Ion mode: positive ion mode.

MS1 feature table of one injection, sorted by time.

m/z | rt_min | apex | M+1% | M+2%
286.089 | 0.64 | 5.5e3 | - | -
294.101 | 0.65 | 1.2e4 | - | -
154.991 | 0.65 | 8.3e3 | - | -
312.110 | 0.65 | 6.1e3 | - | -
150.077 | 0.67 | 7.0e3 | - | -
280.092 | 0.67 | 1.1e4 | - | -
405.207 | 0.67 | 3.9e3 | 21 | -
278.020 | 0.68 | 5.7e3 | - | -
172.015 | 0.68 | 4.4e3 | 21 | -
364.971 | 0.68 | 4.4e3 | - | -
110.034 | 0.68 | 1.8e4 | - | -
250.025 | 0.68 | 1.1e4 | - | -
343.021 | 0.68 | 8.0e3 | 15 | -
221.014 | 0.68 | 6.5e3 | - | -
288.962 | 0.68 | 5.6e3 | - | -
158.155 | 0.68 | 4.2e3 | 18 | -
470.998 | 0.68 | 3.9e3 | 18 | -
268.033 | 0.68 | 3.9e3 | - | -
361.029 | 0.68 | 3.5e3 | - | -
237.995 | 0.68 | 3.4e3 | - | -
181.021 | 0.68 | 3.2e3 | - | -
348.069 | 0.69 | 1.2e4 | 11 | -
130.050 | 0.69 | 1.1e4 | - | -
255.003 | 0.69 | 9.8e3 | - | -
296.030 | 0.69 | 8.2e3 | - | -
232.016 | 0.69 | 6.6e3 | - | -
320.946 | 0.69 | 5.8e3 | - | -
125.517 | 0.69 | 5.2e3 | - | -
134.522 | 0.69 | 3.3e3 | - | -
165.049 | 0.69 | 3.2e3 | - | -
241.156 | 0.70 | 1.0e4 | - | -
273.041 | 0.70 | 5.6e3 | - | -
112.978 | 0.73 | 3.2e3 | - | -
297.061 | 0.73 | 3.7e3 | - | -
281.086 | 0.74 | 1.7e4 | 12 | -
279.096 | 0.74 | 5.8e3 | - | -
216.089 | 0.74 | 2.8e3 | - | -
159.969 | 0.75 | 1.5e4 | - | -
182.985 | 0.75 | 3.3e3 | - | -
218.980 | 0.75 | 3.1e3 | - | -
249.155 | 0.75 | 3.7e3 | - | -
220.023 | 0.76 | 7.6e3 | - | -
173.001 | 0.76 | 4.2e3 | - | -
257.979 | 0.77 | 7.5e3 | - | -
203.036 | 0.77 | 1.4e4 | - | -
218.151 | 0.79 | 5.7e3 | - | -
108.537 | 0.79 | 4.3e3 | - | -
357.080 | 0.79 | 3.1e3 | - | -
118.123 | 0.80 | 6.8e3 | - | -
258.130 | 0.80 | 5.6e3 | - | -
218.983 | 0.80 | 3.0e3 | - | -
262.130 | 0.81 | 4.7e3 | - | -
180.541 | 0.81 | 4.5e3 | - | -
171.534 | 0.82 | 1.3e4 | - | -
181.025 | 0.82 | 8.6e3 | - | -
346.020 | 0.82 | 7.1e3 | - | -
347.039 | 0.82 | 6.4e3 | - | -
412.981 | 0.82 | 4.8e3 | 24 | -
388.067 | 0.82 | 4.9e3 | - | -
203.008 | 0.83 | 1.3e4 | - | -
313.051 | 0.83 | 1.2e4 | 21 | 18
162.530 | 0.83 | 7.4e3 | 15 | -
210.020 | 0.83 | 5.4e3 | - | -
139.985 | 0.83 | 3.2e3 | - | -
573.099 | 0.83 | 2.9e3 | 34 | -
152.056 | 0.84 | 9.3e3 | - | -
264.051 | 0.84 | 5.4e3 | 27 | -
297.106 | 0.84 | 5.4e3 | - | -
380.994 | 0.84 | 5.2e3 | - | -
405.056 | 0.84 | 4.7e3 | - | -
196.987 | 0.84 | 4.2e3 | - | -
573.093 | 0.84 | 3.3e3 | 29 | -
269.160 | 0.85 | 1.8e4 | 14 | -
251.084 | 0.85 | 7.2e3 | - | -
192.008 | 0.85 | 4.1e3 | - | -
156.980 | 0.85 | 1.3e4 | - | -
198.007 | 0.85 | 1.0e4 | - | -
275.009 | 0.85 | 5.7e3 | - | -
385.073 | 0.85 | 3.7e3 | - | -
562.065 | 0.85 | 3.1e3 | - | -
620.067 | 0.85 | 2.8e3 | 37 | -
464.095 | 0.86 | 1.2e4 | 19 | -
200.041 | 0.86 | 5.3e3 | - | -
286.937 | 0.86 | 3.7e3 | - | -
213.122 | 0.86 | 3.0e3 | - | -
317.218 | 0.86 | 2.9e3 | - | -
338.056 | 0.86 | 2.0e4 | - | -
260.199 | 0.86 | 4.2e3 | - | -
301.075 | 0.86 | 3.2e3 | - | -
296.067 | 0.86 | 3.0e3 | - | -
137.078 | 0.87 | 2.1e4 | - | -
204.063 | 0.87 | 1.8e4 | 11 | -
118.066 | 0.87 | 9.6e3 | - | -
317.998 | 0.87 | 8.8e3 | - | -
121.064 | 0.87 | 8.6e3 | 8 | -
250.057 | 0.87 | 4.8e3 | - | -
283.024 | 0.87 | 1.1e4 | - | -
326.123 | 0.87 | 9.4e3 | 17 | -
344.133 | 0.87 | 4.8e3 | - | -
254.112 | 0.87 | 3.8e3 | - | -
